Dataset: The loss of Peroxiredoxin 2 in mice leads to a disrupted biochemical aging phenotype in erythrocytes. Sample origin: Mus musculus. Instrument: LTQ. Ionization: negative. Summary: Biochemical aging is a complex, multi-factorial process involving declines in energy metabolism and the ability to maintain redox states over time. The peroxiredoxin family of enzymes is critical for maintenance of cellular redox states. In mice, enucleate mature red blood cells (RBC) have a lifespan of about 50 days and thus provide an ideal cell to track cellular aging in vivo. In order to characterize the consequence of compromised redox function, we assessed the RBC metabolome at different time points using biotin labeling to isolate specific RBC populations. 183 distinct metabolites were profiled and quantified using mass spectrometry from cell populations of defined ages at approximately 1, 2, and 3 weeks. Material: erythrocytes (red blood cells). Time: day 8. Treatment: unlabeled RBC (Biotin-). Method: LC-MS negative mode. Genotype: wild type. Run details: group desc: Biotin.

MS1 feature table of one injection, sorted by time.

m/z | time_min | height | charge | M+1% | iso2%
305.2 | 1.40 | 1.1e3 | - | - | -
194.3 | 1.40 | 1.4e4 | - | - | -
256.2 | 1.40 | 1.1e4 | 1 | 20 | -
289.2 | 1.40 | 3.3e3 | - | - | -
217.0 | 1.40 | 2.7e3 | - | - | -
233.0 | 1.40 | 2.5e3 | - | - | -
265.0 | 1.40 | 1.7e3 | - | - | -
375.2 | 1.40 | 1.6e3 | 1 | 36 | -
294.6 | 1.40 | 1.5e3 | - | - | -
268.2 | 1.40 | 1.1e3 | - | - | -
670.1 | 1.41 | 3.9e3 | 1 | 37 | -
266.5 | 1.41 | 2.9e3 | - | - | -
216.3 | 1.41 | 2.4e3 | - | - | -
221.1 | 1.41 | 2.2e3 | - | - | -
208.1 | 1.41 | 1.5e3 | - | - | -
388.7 | 1.42 | 1.4e3 | - | - | -
270.0 | 1.43 | 3.1e3 | - | - | -
330.3 | 1.43 | 2.6e3 | - | - | -
407.0 | 1.43 | 1.1e3 | - | - | -
258.1 | 1.43 | 1.1e3 | - | - | -
262.2 | 1.44 | 1.2e3 | - | - | -
329.1 | 1.44 | 1.2e3 | - | - | -
263.0 | 1.44 | 1.1e3 | - | - | -
207.0 | 1.45 | 5.7e3 | - | - | -
274.9 | 1.45 | 1.6e3 | - | - | -
142.2 | 1.45 | 1.5e3 | - | - | -
325.9 | 1.45 | 1.4e3 | - | - | -
333.5 | 1.45 | 1.3e3 | - | - | -
377.1 | 1.46 | 7.4e3 | - | - | -
188.1 | 1.46 | 2.5e3 | - | - | -
252.4 | 1.46 | 1.5e3 | - | - | -
334.5 | 1.46 | 1.4e3 | - | - | -
322.6 | 1.46 | 1.4e3 | - | - | -
276.1 | 1.46 | 1.3e3 | - | - | -
224.1 | 1.46 | 5.3e3 | - | - | -
110.3 | 1.46 | 1.5e3 | - | - | -
325.1 | 1.46 | 1.2e3 | - | - | -
238.1 | 1.47 | 5.3e3 | - | - | -
350.0 | 1.47 | 2.3e3 | - | - | -
239.1 | 1.47 | 1.7e3 | - | - | -
373.5 | 1.47 | 1.3e3 | - | - | -
202.2 | 1.49 | 2.0e3 | - | - | -
338.7 | 1.49 | 1.9e3 | - | - | -
328.8 | 1.49 | 1.2e3 | - | - | -
480.1 | 1.49 | 2.2e3 | 1 | 11 | -
156.2 | 1.50 | 2.4e3 | - | - | -
293.2 | 1.50 | 1.7e3 | - | - | -
378.2 | 1.51 | 1.7e3 | - | - | -
228.2 | 1.52 | 5.8e3 | - | - | -
316.6 | 1.52 | 2.1e3 | - | - | -
258.4 | 1.52 | 1.4e3 | - | - | -
291.1 | 1.52 | 1.3e3 | - | - | -
245.0 | 1.52 | 3.8e3 | - | - | -
302.1 | 1.52 | 3.8e3 | 1 | 30 | -
242.1 | 1.52 | 3.5e3 | - | - | -
267.2 | 1.52 | 2.6e3 | - | - | -
300.9 | 1.52 | 2.2e3 | - | - | -
273.0 | 1.52 | 1.2e3 | - | - | -
303.4 | 1.53 | 1.3e3 | - | - | -
363.1 | 1.54 | 3.2e3 | - | - | -
237.2 | 1.54 | 2.9e3 | - | - | -
251.1 | 1.54 | 1.6e3 | - | - | -
364.2 | 1.55 | 2.1e3 | - | - | -
355.1 | 1.56 | 2.0e3 | - | - | -
330.0 | 1.56 | 1.5e3 | - | - | -
259.1 | 1.56 | 1.1e4 | 1 | 15 | -
160.2 | 1.56 | 2.3e3 | - | - | -
206.1 | 1.56 | 2.1e3 | - | - | -
216.1 | 1.56 | 1.2e3 | - | - | -
258.9 | 1.57 | 2.2e3 | - | - | -
353.1 | 1.57 | 1.9e3 | 1 | 32 | -
403.5 | 1.57 | 1.1e3 | - | - | -
293.2 | 1.58 | 1.5e3 | - | - | -
252.2 | 1.59 | 1.8e3 | - | - | -
312.7 | 1.59 | 1.6e3 | - | - | -
264.1 | 1.59 | 1.4e3 | - | - | -
338.5 | 1.59 | 2.4e3 | - | - | -
226.2 | 1.59 | 1.7e3 | - | - | -
249.2 | 1.59 | 1.4e3 | - | - | -
333.1 | 1.59 | 1.1e3 | - | - | -
416.9 | 1.60 | 1.2e3 | - | - | -
270.1 | 1.60 | 1.1e3 | - | - | -
210.2 | 1.61 | 1.4e3 | - | - | -
325.0 | 1.62 | 1.5e3 | - | - | -
339.1 | 1.62 | 1.3e3 | - | - | -
324.5 | 1.62 | 1.2e3 | - | - | -
192.1 | 1.63 | 1.7e3 | - | - | -
272.1 | 1.63 | 1.3e3 | - | - | -
212.2 | 1.64 | 2.9e3 | - | - | -
302.8 | 1.64 | 2.0e3 | - | - | -
420.2 | 1.64 | 1.7e3 | - | - | -
244.8 | 1.65 | 3.9e3 | - | - | -
271.2 | 1.65 | 1.6e3 | - | - | -
337.8 | 1.65 | 1.5e3 | - | - | -
274.7 | 1.65 | 1.3e3 | - | - | -
593.8 | 1.65 | 1.1e3 | - | - | -
236.2 | 1.67 | 2.3e3 | - | - | -
190.1 | 1.68 | 4.6e3 | - | - | -
458.2 | 1.68 | 1.6e3 | - | - | -
365.2 | 1.68 | 1.5e3 | - | - | -
286.5 | 1.68 | 1.2e3 | - | - | -
497.9 | 1.69 | 2.5e3 | 1 | 26 | -
251.1 | 1.70 | 5.0e3 | - | - | -
311.3 | 1.70 | 1.9e3 | - | - | -
328.7 | 1.71 | 1.1e3 | - | - | -
383.1 | 1.71 | 2.5e3 | - | - | -
237.0 | 1.71 | 2.2e3 | - | - | -
266.2 | 1.71 | 1.4e3 | - | - | -
443.0 | 1.72 | 3.3e3 | 1 | 23 | -
314.9 | 1.73 | 1.3e3 | - | - | -
110.2 | 1.73 | 1.3e3 | - | - | -
344.2 | 1.73 | 1.2e3 | - | - | -
204.1 | 1.73 | 1.2e3 | - | - | -
390.1 | 1.74 | 1.3e3 | 1 | 34 | -
266.3 | 1.74 | 1.5e3 | - | - | -
242.2 | 1.75 | 1.4e3 | - | - | -
360.5 | 1.76 | 1.4e3 | 1 | 19 | -
291.5 | 1.77 | 1.3e3 | - | - | -
328.1 | 1.77 | 1.3e3 | - | - | -
397.4 | 1.77 | 1.2e3 | - | - | -
360.1 | 1.77 | 1.1e3 | 1 | 22 | -
263.2 | 1.78 | 1.3e3 | - | - | -
529.0 | 1.78 | 1.1e3 | 1 | 56 | -
182.3 | 1.78 | 5.4e3 | - | - | -
327.0 | 1.78 | 2.3e3 | - | - | -
485.2 | 1.78 | 1.2e3 | - | - | -
337.9 | 1.79 | 1.5e3 | - | - | -
189.1 | 1.80 | 6.4e3 | - | - | -
209.1 | 1.81 | 3.1e3 | - | - | -
292.1 | 1.81 | 1.3e3 | - | - | -
498.0 | 1.82 | 1.8e3 | 1 | 25 | 24
249.1 | 1.82 | 1.3e3 | - | - | -
246.9 | 1.83 | 2.2e3 | - | - | -
259.7 | 1.83 | 1.5e3 | - | - | -
296.3 | 1.83 | 1.4e3 | - | - | -
328.4 | 1.84 | 1.2e3 | - | - | -
341.2 | 1.84 | 1.8e3 | - | - | -
273.0 | 1.84 | 1.3e3 | - | - | -
193.1 | 1.85 | 6.6e3 | - | - | -
194.2 | 1.85 | 2.5e3 | - | - | -
192.2 | 1.85 | 1.2e3 | - | - | -
570.2 | 1.87 | 1.8e3 | - | - | -
240.1 | 1.88 | 1.4e4 | - | - | -
241.1 | 1.88 | 4.3e3 | - | - | -
170.2 | 1.88 | 2.6e3 | - | - | -
239.1 | 1.88 | 2.1e3 | - | - | -
216.2 | 1.88 | 1.5e3 | - | - | -
270.2 | 1.88 | 1.3e3 | - | - | -
344.9 | 1.89 | 1.3e4 | 1 | 24 | -
233.2 | 1.89 | 9.3e3 | - | - | -
367.3 | 1.89 | 5.6e3 | - | - | -
272.0 | 1.89 | 1.9e3 | - | - | -
562.1 | 1.89 | 1.9e3 | 1 | 27 | -
275.9 | 1.89 | 1.8e3 | - | - | -
224.2 | 1.89 | 1.7e3 | - | - | -
218.0 | 1.90 | 1.2e4 | - | - | -
208.1 | 1.90 | 4.6e3 | - | - | -
210.1 | 1.90 | 2.6e3 | - | - | -
268.0 | 1.90 | 1.9e3 | - | - | -
366.6 | 1.90 | 1.4e3 | - | - | -
383.2 | 1.90 | 1.3e3 | 1 | 40 | -
338.4 | 1.90 | 2.1e3 | - | - | -
236.8 | 1.91 | 1.3e3 | - | - | -
164.1 | 1.92 | 1.3e4 | - | - | -
435.0 | 1.93 | 1.3e4 | 1 | 26 | 12
479.0 | 1.93 | 1.8e3 | 1 | 39 | 30
272.9 | 1.93 | 1.3e3 | - | - | -
434.3 | 1.93 | 4.5e3 | - | - | -
377.2 | 1.93 | 2.0e3 | - | - | -
295.3 | 1.94 | 5.1e3 | 1 | 23 | -
223.1 | 1.94 | 2.7e3 | - | - | -
392.2 | 1.94 | 1.2e3 | - | - | -
444.1 | 1.94 | 1.1e3 | 1 | 48 | -
222.3 | 1.95 | 2.2e3 | - | - | -
443.1 | 1.95 | 2.2e3 | - | - | -
221.1 | 1.95 | 1.9e3 | - | - | -
301.0 | 1.96 | 1.6e3 | - | - | -
220.2 | 1.96 | 1.3e3 | - | - | -
286.4 | 1.96 | 1.2e3 | - | - | -
333.1 | 1.96 | 1.1e3 | - | - | -
758.2 | 1.96 | 3.1e3 | 1 | 40 | 18
328.9 | 1.97 | 1.4e3 | - | - | -
274.8 | 1.97 | 1.3e3 | - | - | -
339.2 | 1.98 | 1.3e3 | - | - | -
333.5 | 1.98 | 1.2e3 | - | - | -
178.1 | 1.99 | 8.9e3 | - | - | -
251.1 | 1.99 | 1.5e3 | - | - | -
636.2 | 1.99 | 1.4e3 | - | - | -
237.0 | 1.99 | 1.2e3 | - | - | -
160.2 | 2.01 | 2.2e3 | - | - | -
334.6 | 2.01 | 1.2e3 | - | - | -
205.1 | 2.02 | 4.1e3 | - | - | -
250.2 | 2.02 | 1.3e3 | - | - | -
132.2 | 2.03 | 3.5e3 | - | - | -
329.0 | 2.03 | 1.3e3 | - | - | -
234.7 | 2.04 | 1.4e3 | - | - | -
192.1 | 2.04 | 1.3e3 | - | - | -
443.0 | 2.05 | 1.3e4 | - | - | -
144.3 | 2.07 | 4.1e3 | - | - | -
427.1 | 2.07 | 2.2e3 | 1 | 33 | -
